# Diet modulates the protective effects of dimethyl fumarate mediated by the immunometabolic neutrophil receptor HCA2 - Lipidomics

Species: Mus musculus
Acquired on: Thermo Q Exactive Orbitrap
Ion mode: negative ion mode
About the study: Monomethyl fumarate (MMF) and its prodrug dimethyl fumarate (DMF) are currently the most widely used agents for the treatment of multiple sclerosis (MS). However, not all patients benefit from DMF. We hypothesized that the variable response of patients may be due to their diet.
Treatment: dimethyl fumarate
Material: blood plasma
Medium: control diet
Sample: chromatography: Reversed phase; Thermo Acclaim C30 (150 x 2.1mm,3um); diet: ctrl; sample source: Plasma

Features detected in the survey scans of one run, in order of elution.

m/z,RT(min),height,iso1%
1654.1403,11.80,5.5e5,108
1872.1779,11.80,4.3e5,101
1722.1251,11.80,3.9e5,98
846.5801,11.80,3.7e5,-
932.6020,11.80,3.4e5,52
1940.1658,11.80,2.7e5,101
938.6099,11.80,2.6e5,49
871.6235,11.80,2.5e5,-
873.6019,11.80,2.0e5,61
1790.1086,11.80,1.9e5,136
982.5551,11.80,1.6e5,-
900.6355,11.80,1.6e5,64
1000.5899,11.80,1.5e5,64
1006.5986,11.80,1.4e5,60
2008.1535,11.80,1.4e5,130
2076.1422,11.80,1.1e5,90
1794.1615,11.80,1.1e5,-
1142.5753,11.80,1.1e5,59
916.5702,11.80,1.0e5,-
941.5913,11.80,9.9e4,-
362.1672,11.80,9.8e4,-
1699.2042,11.80,9.6e4,-
1009.5786,11.80,9.1e4,-
1796.1634,11.80,9.1e4,-
1054.5557,11.80,8.8e4,-
1862.1466,11.80,7.8e4,117
1930.1340,11.80,7.4e4,-
1136.5656,11.80,6.1e4,-
978.5089,11.86,5.6e5,58
1196.5478,11.86,4.3e5,60
1046.4959,11.86,3.5e5,49
1114.4822,11.86,1.7e5,-
1859.1005,11.86,1.6e5,-
1470.8715,11.86,1.4e5,-
1074.5870,11.86,1.4e5,65
781.6244,11.86,1.3e5,-
852.5393,11.86,1.3e5,-
984.5602,11.86,1.1e5,-
1077.5632,11.86,1.0e5,68
1068.5792,11.86,8.7e4,-
1182.4689,11.86,7.9e4,-
1122.5435,11.86,7.8e4,-
1651.2148,11.86,7.4e4,-
815.6009,11.86,6.2e4,-
834.6051,11.91,3.5e5,58
906.5865,11.91,2.7e5,56
878.5545,11.91,2.7e5,52
1264.5340,11.91,2.4e5,61
1576.1904,11.91,1.7e5,84
1050.5418,11.91,1.6e5,-
1645.1987,11.91,1.5e5,-
1332.5230,11.91,1.4e5,55
946.5431,11.91,1.3e5,-
1118.5300,11.91,1.2e5,-
852.5758,11.91,1.2e5,-
1210.5642,11.91,9.8e4,-
1400.5098,11.91,9.1e4,53
1186.5184,11.91,8.2e4,-
1254.5037,11.91,5.5e4,-
832.5704,11.97,3.0e5,50
900.5552,11.97,2.3e5,-
968.5414,11.97,1.7e5,50
974.5735,11.97,1.7e5,63
1602.2070,11.97,1.4e5,104
1036.5303,11.97,1.4e5,51
1713.1831,11.97,1.2e5,-
892.6469,11.97,9.5e4,-
1042.5613,11.97,9.1e4,-
840.6598,11.97,8.6e4,-
1110.5487,11.97,7.4e4,-
1213.5406,11.97,6.9e4,-
1944.1449,11.97,5.9e4,-
1917.1371,11.97,5.6e4,-
1281.5271,11.97,4.4e4,-
908.6415,12.02,2.0e5,-
916.6465,12.02,1.4e5,59
1534.8641,12.02,1.1e5,82
837.5843,12.02,7.6e4,-
1748.2085,12.02,7.1e4,-
1172.5077,12.02,6.4e4,-
1817.1991,12.02,6.0e4,85
1876.1559,12.02,5.8e4,-
1885.1870,12.02,5.5e4,94
1741.1680,12.02,5.5e4,-
1954.1670,12.02,4.6e4,-
858.5861,12.06,6.1e5,64
1004.5859,12.06,5.4e5,54
926.5719,12.06,5.1e5,57
752.5630,12.06,4.1e5,46
808.5872,12.06,3.5e5,55
815.6334,12.06,1.8e5,-
674.5157,12.06,8.9e4,-
1344.5267,12.06,8.3e4,59
1680.2232,12.06,7.7e4,102
820.5519,12.06,7.1e4,-
1145.5529,12.06,6.9e4,-
1750.2038,12.06,6.0e4,94
1105.5232,12.06,5.8e4,-
1187.5218,12.06,5.1e4,-
1144.5498,12.06,4.6e4,-
